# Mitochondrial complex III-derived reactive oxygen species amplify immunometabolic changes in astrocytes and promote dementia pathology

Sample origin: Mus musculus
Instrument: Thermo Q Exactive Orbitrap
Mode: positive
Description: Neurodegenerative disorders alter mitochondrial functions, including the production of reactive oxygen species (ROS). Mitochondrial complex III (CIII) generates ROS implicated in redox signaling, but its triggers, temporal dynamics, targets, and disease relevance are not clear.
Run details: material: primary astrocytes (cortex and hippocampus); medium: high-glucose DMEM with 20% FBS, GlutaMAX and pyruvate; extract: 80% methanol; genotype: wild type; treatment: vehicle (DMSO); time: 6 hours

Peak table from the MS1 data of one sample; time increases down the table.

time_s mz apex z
664 297.581 1.1e5 -
664 494.151 1.1e5 -
664 425.044 9.1e4 -
664 501.195 8.3e4 -
664 72.068 6.6e4 -
664 230.139 6.2e4 -
664 168.051 6.2e4 -
666 84.064 2.3e5 -
666 359.168 2.0e5 -
666 325.579 1.5e5 -
666 165.113 1.1e5 -
666 307.605 1.1e5 -
666 224.576 1.0e5 -
666 449.087 1.0e5 -
666 473.136 8.2e4 -
666 71.072 7.5e4 -
666 583.163 7.2e4 -
667 242.126 4.8e5 -
667 184.052 2.3e5 -
667 283.045 1.5e5 -
667 316.573 1.3e5 2
667 297.588 1.2e5 -
667 287.590 1.1e5 -
667 366.023 8.0e4 -
667 285.042 7.9e4 -
667 424.194 4.3e4 -
668 531.135 5.1e5 1
668 469.656 2.0e5 -
668 270.064 2.0e5 -
668 91.783 1.4e5 -
668 266.063 1.4e5 -
668 417.112 1.4e5 -
668 515.123 1.1e5 -
669 307.090 3.3e5 -
669 166.026 2.9e5 -
669 542.655 1.6e5 -
669 471.140 1.5e5 -
669 425.085 9.9e4 -
669 377.150 9.6e4 -
669 155.117 7.4e4 -
669 335.579 4.8e4 -
670 98.984 3.3e5 -
670 696.193 2.4e5 -
670 86.096 2.0e5 -
670 176.139 1.4e5 -
670 531.665 1.2e5 -
670 210.100 1.2e5 -
670 441.175 9.7e4 -
670 593.674 7.6e4 -
670 80.973 6.0e4 -
670 698.189 4.0e4 -
672 184.089 3.8e5 -
672 166.054 2.4e5 -
672 140.011 2.0e5 -
672 197.164 1.6e5 -
672 440.132 9.7e4 -
672 451.123 8.1e4 -
672 199.180 8.1e4 -
672 97.076 7.8e4 -
672 120.055 4.4e4 -
672 449.129 3.9e4 -
673 247.166 3.6e5 -
673 79.029 1.7e5 -
673 336.139 1.6e5 -
673 514.126 9.7e4 -
673 674.221 9.1e4 -
673 435.102 7.1e4 -
673 164.070 6.1e4 -
673 178.109 5.9e4 -
674 84.044 2.1e5 -
674 98.984 2.0e5 -
674 366.143 2.0e5 -
674 529.112 1.1e5 -
674 330.060 1.0e5 -
674 159.157 8.0e4 -
674 399.074 6.7e4 -
674 535.121 6.7e4 -
674 173.092 6.5e4 -
674 433.112 4.0e4 -
675 307.101 2.7e5 -
675 820.211 2.6e5 1
675 798.239 1.7e5 -
675 166.097 1.6e5 -
675 308.061 1.4e5 -
675 459.184 1.1e5 -
675 390.081 9.3e4 -
675 463.125 8.1e4 -
675 126.066 8.1e4 -
675 149.080 6.1e4 -
675 184.042 5.8e4 -
675 84.057 3.8e4 -
676 233.058 3.4e5 -
676 76.021 1.8e5 -
676 124.075 7.8e4 -
676 551.123 7.7e4 -
676 639.143 6.8e4 -
676 180.052 6.1e4 -
677 250.047 2.8e5 -
677 77.021 1.9e5 -
677 366.096 1.7e5 -
